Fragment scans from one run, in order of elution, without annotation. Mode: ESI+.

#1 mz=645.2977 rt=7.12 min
m/z | 465.232 | 286.990 | 645.300 | 466.234 | 467.233 | 213.195 | 315.196 | 184.071 | 242.273 | 193.851 | 89.056 | 368.325 | 317.204 | 459.220 | 143.006 | 240.158 | 433.234 | 339.000
Int. | 100 | 65 | 38 | 36 | 14 | 12 | 12 | 12 | 12 | 11 | 11 | 11 | 10 | 10 | 10 | 10 | 9 | 9

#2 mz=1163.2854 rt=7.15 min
m/z | 242.284 | 243.289 | 922.011 | 558.357 | 791.083 | 335.157 | 553.281 | 768.595 | 177.794 | 184.064 | 923.027 | 577.510 | 623.295 | 869.429 | 583.241 | 559.386 | 1081.006 | 1124.959
Int. | 100 | 13 | 13 | 11 | 9 | 9 | 8 | 8 | 8 | 7 | 7 | 7 | 7 | 7 | 7 | 6 | 6 | 6

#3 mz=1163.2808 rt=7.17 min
m/z | 242.283 | 243.288 | 922.011 | 48.027 | 564.588 | 616.496 | 704.281 | 753.706 | 725.455 | 165.813 | 756.650 | 577.522 | 606.326 | 856.814 | 924.033 | 865.957 | 501.862 | 1002.890
Int. | 100 | 20 | 17 | 10 | 9 | 9 | 9 | 9 | 8 | 7 | 7 | 7 | 7 | 7 | 7 | 7 | 7 | 7

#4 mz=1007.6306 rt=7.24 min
m/z | 341.307 | 482.323 | 342.309 | 483.324 | 343.303 | 526.290 | 171.862 | 546.128 | 214.248 | 333.147 | 688.408 | 184.075 | 623.306 | 106.051 | 136.070 | 527.294 | 589.243 | 525.363
Int. | 100 | 69 | 59 | 20 | 17 | 17 | 14 | 13 | 13 | 13 | 12 | 12 | 12 | 12 | 12 | 12 | 12 | 11

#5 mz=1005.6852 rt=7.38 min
m/z | 524.371 | 525.374 | 526.288 | 184.074 | 524.432 | 482.319 | 104.104 | 506.367 | 546.356 | 526.375 | 527.291 | 341.299 | 464.316 | 301.134 | 342.309 | 59.890 | 105.110 | 826.413
Int. | 100 | 32 | 17 | 12 | 10 | 7 | 6 | 6 | 5 | 5 | 5 | 4 | 4 | 3 | 3 | 3 | 3 | 3

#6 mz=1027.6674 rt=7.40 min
m/z | 546.353 | 547.357 | 487.287 | 104.108 | 524.374 | 548.357 | 525.383 | 548.368 | 546.248 | 720.250 | 538.281 | 505.297 | 751.644 | 341.398 | 488.282 | 786.583 | 186.084 | 1024.637
Int. | 100 | 28 | 13 | 8 | 7 | 6 | 5 | 4 | 4 | 4 | 4 | 4 | 4 | 4 | 4 | 4 | 3 | 3

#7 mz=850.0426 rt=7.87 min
m/z | 184.072 | 808.000 | 661.610 | 183.792 | 577.520 | 662.614 | 663.616 | 782.555 | 117.089 | 184.021 | 437.186 | 793.449 | 599.483 | 55.986 | 185.087 | 283.263 | 106.045 | 756.568
Int. | 100 | 27 | 23 | 19 | 17 | 15 | 15 | 14 | 14 | 13 | 13 | 13 | 13 | 12 | 12 | 12 | 12 | 12

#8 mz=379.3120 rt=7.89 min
m/z | 379.311 | 182.084 | 195.089 | 216.137 | 133.100 | 293.205 | 105.069 | 137.064 | 164.128 | 252.162 | 98.982 | 289.107 | 232.077 | 321.339 | 343.999 | 196.097 | 183.078 | 283.256
Int. | 100 | 21 | 16 | 10 | 10 | 10 | 9 | 9 | 8 | 8 | 7 | 7 | 7 | 7 | 6 | 6 | 6 | 6

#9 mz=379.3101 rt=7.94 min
m/z | 379.311 | 182.083 | 195.091 | 128.093 | 251.156 | 252.825 | 204.244 | 129.047 | 196.119 | 129.069 | 167.113 | 183.148 | 184.067 | 121.100 | 275.003 | 278.061 | 121.078 | 297.142
Int. | 100 | 21 | 11 | 4 | 3 | 3 | 3 | 3 | 3 | 3 | 3 | 3 | 3 | 3 | 3 | 3 | 3 | 2

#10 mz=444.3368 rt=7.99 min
m/z | 444.342 | 98.982 | 178.133 | 355.160 | 215.124 | 341.309 | 72.077 | 257.257 | 249.147 | 201.165 | 136.086 | 441.256 | 163.011 | 427.210 | 177.005 | 252.156 | 380.343 | 111.040
Int. | 100 | 45 | 38 | 38 | 31 | 31 | 31 | 31 | 30 | 29 | 28 | 26 | 24 | 24 | 24 | 24 | 24 | 23

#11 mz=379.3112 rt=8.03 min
m/z | 379.311 | 182.083 | 184.067 | 232.079 | 124.084 | 93.070 | 309.361 | 108.080 | 223.098 | 377.167 | 196.097 | 209.105 | 264.269 | 177.169 | 264.830 | 204.077 | 280.183 | 261.110
Int. | 100 | 18 | 11 | 8 | 5 | 5 | 4 | 4 | 4 | 4 | 4 | 4 | 4 | 4 | 4 | 4 | 4 | 3

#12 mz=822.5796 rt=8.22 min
m/z | 184.072 | 411.300 | 141.094 | 147.076 | 650.459 | 184.145 | 227.121 | 738.404 | 185.077 | 146.983 | 373.208 | 162.948 | 660.605 | 578.330 | 649.532 | 140.154 | 694.529 | 757.623
Int. | 100 | 14 | 11 | 11 | 11 | 11 | 11 | 11 | 11 | 10 | 10 | 10 | 10 | 9 | 9 | 9 | 9 | 9

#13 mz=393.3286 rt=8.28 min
m/z | 393.327 | 182.082 | 195.086 | 109.107 | 182.871 | 149.023 | 63.941 | 314.882 | 325.274 | 161.053 | 318.803 | 289.138 | 140.151 | 170.110 | 336.195 | 189.005 | 237.128 | 327.238
Int. | 100 | 20 | 14 | 11 | 9 | 9 | 9 | 9 | 9 | 9 | 8 | 8 | 8 | 7 | 7 | 7 | 6 | 6

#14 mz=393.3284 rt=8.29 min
m/z | 393.328 | 315.768 | 219.932 | 139.111 | 182.084 | 103.057 | 195.088 | 377.315 | 140.073 | 149.027 | 184.075 | 119.089 | 251.096 | 232.131 | 249.065 | 331.133 | 337.212 | 177.098
Int. | 100 | 16 | 15 | 14 | 14 | 13 | 13 | 13 | 13 | 12 | 12 | 12 | 11 | 11 | 11 | 10 | 10 | 9

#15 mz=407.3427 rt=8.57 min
m/z | 407.343 | 182.083 | 184.074 | 183.085 | 195.094 | 169.080 | 264.271 | 251.152 | 125.083 | 209.111 | 293.201 | 155.960 | 190.127 | 114.063 | 186.076 | 45.976 | 98.094 | 159.036
Int. | 100 | 12 | 6 | 6 | 5 | 4 | 3 | 3 | 3 | 3 | 3 | 3 | 2 | 2 | 2 | 2 | 2 | 2

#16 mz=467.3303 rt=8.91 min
m/z | 199.052 | 200.056 | 421.339 | 195.121 | 341.262 | 111.128 | 124.073 | 212.233 | 393.323 | 364.235 | 324.278 | 184.069 | 201.061 | 280.266 | 359.384 | 210.164 | 110.102 | 342.284
Int. | 100 | 22 | 19 | 15 | 14 | 13 | 13 | 13 | 13 | 13 | 12 | 12 | 12 | 12 | 12 | 11 | 11 | 10

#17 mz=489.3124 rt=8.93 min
m/z | 489.312 | 166.164 | 207.109 | 363.179 | 99.041 | 159.089 | 121.069 | 457.220 | 137.067 | 176.065 | 121.100 | 443.313 | 301.213 | 138.051 | 199.045 | 344.221 | 377.294 | 101.071
Int. | 100 | 6 | 5 | 5 | 5 | 5 | 5 | 5 | 4 | 4 | 4 | 4 | 4 | 4 | 4 | 4 | 4 | 4

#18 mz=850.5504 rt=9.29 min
m/z | 184.074 | 807.998 | 662.611 | 848.532 | 783.563 | 268.003 | 834.483 | 663.607 | 266.006 | 788.611 | 850.561 | 661.608 | 782.566 | 502.307 | 792.571 | 847.581 | 297.005 | 814.546
Int. | 100 | 48 | 42 | 40 | 35 | 33 | 29 | 27 | 27 | 26 | 26 | 25 | 24 | 23 | 23 | 22 | 22 | 22

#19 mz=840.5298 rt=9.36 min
m/z | 184.072 | 577.512 | 779.624 | 782.571 | 186.080 | 779.368 | 146.979 | 838.560 | 656.517 | 295.220 | 569.449 | 779.475 | 280.266 | 98.978 | 655.636 | 86.093 | 403.049 | 703.682
Int. | 100 | 13 | 13 | 12 | 12 | 11 | 9 | 8 | 7 | 7 | 7 | 7 | 7 | 7 | 6 | 6 | 6 | 6

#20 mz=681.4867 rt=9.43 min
m/z | 663.459 | 608.399 | 607.386 | 177.112 | 203.128 | 548.401 | 269.180 | 672.982 | 243.150 | 679.457 | 358.295 | 613.472 | 184.218 | 221.137 | 253.290 | 664.462 | 97.031 | 293.181
Int. | 100 | 36 | 34 | 26 | 26 | 21 | 21 | 21 | 19 | 19 | 19 | 19 | 18 | 18 | 18 | 18 | 18 | 18

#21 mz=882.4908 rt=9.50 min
m/z | 305.980 | 184.074 | 882.483 | 283.020 | 603.540 | 578.516 | 284.994 | 415.212 | 606.559 | 306.988 | 140.069 | 283.065 | 880.716 | 223.092 | 286.005 | 307.991 | 811.598 | 880.502
Int. | 100 | 94 | 84 | 72 | 63 | 41 | 38 | 32 | 27 | 26 | 23 | 23 | 22 | 21 | 21 | 20 | 20 | 19

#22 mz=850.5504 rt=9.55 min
m/z | 184.073 | 808.003 | 146.977 | 782.570 | 783.578 | 847.616 | 279.239 | 661.611 | 772.540 | 668.588 | 104.107 | 281.989 | 578.842 | 629.405 | 835.437 | 846.818 | 284.995 | 793.589
Int. | 100 | 26 | 14 | 13 | 12 | 12 | 11 | 10 | 9 | 9 | 9 | 9 | 8 | 8 | 8 | 8 | 8 | 8

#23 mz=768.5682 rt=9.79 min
m/z | 184.074 | 707.489 | 768.576 | 627.538 | 709.513 | 164.006 | 630.558 | 120.965 | 766.538 | 341.307 | 628.542 | 625.511 | 117.068 | 605.544 | 146.980 | 577.511 | 723.486 | 185.078
Int. | 100 | 16 | 15 | 15 | 11 | 9 | 9 | 9 | 8 | 8 | 8 | 8 | 7 | 7 | 7 | 7 | 7 | 7

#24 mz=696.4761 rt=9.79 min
m/z | 203.126 | 87.042 | 175.132 | 200.124 | 694.625 | 261.172 | 184.070 | 319.211 | 177.117 | 145.086 | 261.208 | 407.306 | 378.252 | 117.090 | 256.187 | 233.178 | 552.497 | 314.226
Int. | 100 | 79 | 63 | 41 | 38 | 35 | 33 | 33 | 28 | 25 | 20 | 20 | 19 | 19 | 18 | 17 | 17 | 17

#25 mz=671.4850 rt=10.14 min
m/z | 671.485 | 429.287 | 283.265 | 616.496 | 127.074 | 204.085 | 319.229 | 407.274 | 125.100 | 533.422 | 176.157 | 312.291 | 177.108 | 228.796 | 269.140 | 615.502 | 391.244 | 361.270
Int. | 100 | 21 | 20 | 20 | 16 | 16 | 14 | 14 | 13 | 13 | 13 | 13 | 12 | 12 | 12 | 12 | 12 | 11

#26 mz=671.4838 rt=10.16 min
m/z | 671.484 | 319.214 | 337.269 | 354.258 | 669.460 | 87.042 | 244.164 | 86.111 | 247.127 | 320.228 | 101.073 | 177.108 | 339.289 | 550.344 | 337.231 | 123.116 | 125.096 | 209.117
Int. | 100 | 15 | 13 | 12 | 12 | 12 | 12 | 12 | 11 | 11 | 11 | 10 | 10 | 10 | 10 | 10 | 10 | 10

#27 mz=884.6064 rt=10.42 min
m/z | 884.610 | 305.978 | 814.555 | 253.265 | 306.975 | 656.507 | 882.492 | 322.023 | 882.189 | 882.658 | 305.257 | 185.134 | 89.056 | 702.383 | 725.557 | 157.087 | 179.140 | 579.526
Int. | 100 | 10 | 7 | 5 | 5 | 5 | 5 | 5 | 5 | 5 | 5 | 5 | 4 | 4 | 4 | 4 | 4 | 4

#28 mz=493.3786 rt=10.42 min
m/z | 405.327 | 433.321 | 451.332 | 406.330 | 434.328 | 253.042 | 493.374 | 454.327 | 365.173 | 309.106 | 452.333 | 142.166 | 167.149 | 109.097 | 276.138 | 320.308 | 407.326 | 177.084
Int. | 100 | 89 | 58 | 47 | 34 | 27 | 25 | 25 | 19 | 17 | 16 | 12 | 11 | 11 | 11 | 11 | 10 | 10

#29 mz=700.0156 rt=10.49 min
m/z | 184.073 | 117.093 | 371.230 | 291.219 | 604.539 | 203.129 | 175.135 | 517.221 | 99.080 | 188.110 | 68.095 | 680.954 | 559.523 | 235.169 | 516.340 | 294.148 | 559.569 | 115.112
Int. | 100 | 34 | 25 | 24 | 24 | 22 | 21 | 18 | 18 | 17 | 17 | 16 | 15 | 15 | 15 | 15 | 15 | 14

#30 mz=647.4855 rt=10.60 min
m/z | 645.468 | 647.486 | 262.252 | 257.251 | 333.201 | 335.223 | 264.266 | 641.179 | 336.227 | 219.211 | 463.374 | 121.067 | 645.172 | 259.206 | 289.175 | 99.116 | 218.185 | 521.388
Int. | 100 | 75 | 25 | 22 | 21 | 14 | 13 | 10 | 10 | 10 | 9 | 9 | 9 | 9 | 8 | 8 | 8 | 8

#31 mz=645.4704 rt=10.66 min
m/z | 645.468 | 313.278 | 587.543 | 177.106 | 92.083 | 142.138 | 333.203 | 133.084 | 203.126 | 315.284 | 351.249 | 389.231 | 308.862 | 329.208 | 134.999 | 311.172 | 369.164 | 97.065
Int. | 100 | 29 | 25 | 21 | 16 | 16 | 15 | 15 | 15 | 14 | 14 | 14 | 13 | 13 | 13 | 13 | 13 | 13

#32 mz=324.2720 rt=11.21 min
m/z | 324.271 | 121.102 | 99.010 | 292.126 | 86.008 | 224.135 | 101.057 | 154.071 | 196.108 | 200.103 | 251.099 | 201.856 | 165.951 | 112.021 | 177.087 | 258.144
Int. | 100 | 17 | 15 | 14 | 13 | 12 | 11 | 11 | 11 | 11 | 10 | 9 | 9 | 9 | 8 | 8

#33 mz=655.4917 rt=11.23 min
m/z | 655.492 | 339.290 | 263.236 | 542.361 | 151.115 | 280.303 | 243.213 | 375.100 | 159.126 | 199.129 | 337.270 | 327.346 | 338.292 | 511.756 | 255.904 | 133.095 | 588.543 | 123.114
Int. | 100 | 20 | 14 | 13 | 12 | 11 | 11 | 11 | 10 | 10 | 10 | 10 | 10 | 10 | 10 | 9 | 9 | 9

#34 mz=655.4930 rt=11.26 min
m/z | 655.494 | 317.205 | 227.127 | 160.040 | 653.517 | 139.113 | 409.255 | 315.277 | 261.228 | 284.267 | 163.154 | 134.106 | 152.033 | 119.002 | 226.948 | 642.605 | 149.130 | 119.089
Int. | 100 | 15 | 14 | 14 | 13 | 12 | 11 | 11 | 11 | 11 | 10 | 10 | 10 | 10 | 10 | 10 | 9 | 9

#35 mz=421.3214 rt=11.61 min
m/z | 421.322 | 403.309 | 183.056 | 102.089 | 183.076 | 206.081 | 147.009 | 184.888 | 307.222 | 323.148 | 419.358 | 254.139 | 203.110 | 236.000 | 221.096 | 285.311 | 105.898 | 195.088
Int. | 100 | 16 | 13 | 11 | 11 | 11 | 11 | 11 | 11 | 11 | 11 | 11 | 10 | 10 | 10 | 10 | 10 | 9

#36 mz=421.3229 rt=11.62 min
m/z | 421.322 | 168.068 | 169.079 | 208.097 | 223.089 | 131.062 | 361.335 | 195.121 | 266.285 | 364.155 | 304.816 | 251.998 | 295.162 | 171.133 | 216.953 | 390.376 | 298.044 | 405.355
Int. | 100 | 15 | 15 | 11 | 8 | 8 | 8 | 8 | 7 | 7 | 7 | 7 | 7 | 7 | 7 | 7 | 6 | 6

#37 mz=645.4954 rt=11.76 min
m/z | 608.423 | 576.494 | 643.480 | 333.114 | 327.205 | 148.008 | 507.353 | 609.424 | 503.938 | 67.955 | 476.286 | 499.161 | 598.466 | 643.542 | 290.996 | 322.322 | 273.988 | 196.099
Int. | 100 | 16 | 15 | 14 | 11 | 10 | 10 | 10 | 10 | 9 | 9 | 9 | 9 | 9 | 9 | 9 | 9 | 8

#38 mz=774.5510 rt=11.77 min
m/z | 184.074 | 771.611 | 195.003 | 772.622 | 774.549 | 631.555 | 226.947 | 217.108 | 574.479 | 185.106 | 555.007 | 189.111 | 293.204 | 674.547 | 164.011 | 577.486 | 125.002 | 198.969
Int. | 100 | 45 | 40 | 31 | 22 | 19 | 16 | 15 | 15 | 14 | 14 | 14 | 13 | 13 | 13 | 13 | 13 | 13

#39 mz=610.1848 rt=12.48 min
m/z | 355.070 | 299.060 | 239.095 | 357.071 | 301.058 | 415.035 | 418.999 | 149.047 | 221.081 | 281.050 | 356.072 | 225.038 | 326.964 | 267.001 | 608.564 | 282.316 | 285.009 | 287.007
Int. | 100 | 45 | 43 | 35 | 29 | 28 | 26 | 25 | 24 | 24 | 24 | 22 | 21 | 19 | 19 | 18 | 18 | 18

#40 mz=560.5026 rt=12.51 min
m/z | 560.506 | 516.303 | 158.966 | 174.108 | 105.028 | 123.079 | 490.046 | 438.975 | 219.111 | 265.102 | 309.326 | 284.180 | 146.058 | 517.311 | 518.415 | 256.906 | 355.227 | 184.977
Int. | 100 | 25 | 25 | 24 | 24 | 24 | 22 | 22 | 21 | 21 | 21 | 20 | 20 | 20 | 20 | 19 | 19 | 19

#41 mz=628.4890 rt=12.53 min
m/z | 560.503 | 561.503 | 562.515 | 109.099 | 560.284 | 270.980 | 422.437 | 177.164 | 625.337 | 365.207 | 522.569 | 542.542 | 147.113 | 184.123 | 312.056 | 281.042 | 371.161 | 99.041
Int. | 100 | 43 | 19 | 11 | 11 | 11 | 11 | 11 | 11 | 10 | 10 | 10 | 10 | 10 | 10 | 9 | 9 | 9

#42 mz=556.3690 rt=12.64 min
m/z | 133.086 | 327.201 | 205.102 | 554.418 | 117.093 | 104.008 | 556.361 | 177.113 | 87.043 | 234.928 | 554.281 | 483.703 | 352.904 | 200.089 | 254.138 | 300.296 | 360.084 | 422.873
Int. | 100 | 66 | 60 | 55 | 44 | 41 | 38 | 37 | 36 | 36 | 35 | 35 | 34 | 33 | 31 | 31 | 30 | 30

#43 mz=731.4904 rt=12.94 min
m/z | 686.439 | 687.443 | 688.446 | 184.073 | 685.437 | 203.129 | 727.471 | 608.389 | 681.365 | 689.551 | 133.084 | 606.973 | 117.089 | 87.044 | 318.849 | 687.324 | 495.277 | 431.845
Int. | 100 | 87 | 25 | 8 | 6 | 6 | 4 | 3 | 3 | 3 | 3 | 3 | 3 | 3 | 3 | 3 | 3 | 3

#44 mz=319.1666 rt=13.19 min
m/z | 319.167 | 236.104 | 237.114 | 278.139 | 213.112 | 279.145 | 207.089 | 265.153 | 107.057 | 133.077 | 260.103 | 72.013 | 239.127 | 174.105 | 262.111 | 212.108 | 243.249 | 304.167
Int. | 100 | 28 | 28 | 26 | 24 | 22 | 16 | 15 | 15 | 15 | 15 | 14 | 14 | 14 | 14 | 13 | 13 | 13

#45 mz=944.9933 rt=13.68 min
m/z | 944.990 | 856.596 | 132.989 | 288.914 | 676.850 | 761.325 | 926.890 | 126.022 | 498.490 | 861.205 | 732.086 | 325.258 | 694.668 | 374.849 | 354.890 | 773.611 | 802.003 | 864.907
Int. | 100 | 26 | 26 | 23 | 23 | 23 | 22 | 21 | 21 | 21 | 20 | 19 | 19 | 18 | 18 | 18 | 18 | 18

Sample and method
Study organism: Homo sapiens
Mass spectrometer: maXis
Preparation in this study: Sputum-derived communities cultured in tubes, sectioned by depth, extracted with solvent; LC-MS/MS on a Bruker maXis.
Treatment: tobramycin
Material: sputum culture section
Dataset: 3D WinCF Tubes
Repository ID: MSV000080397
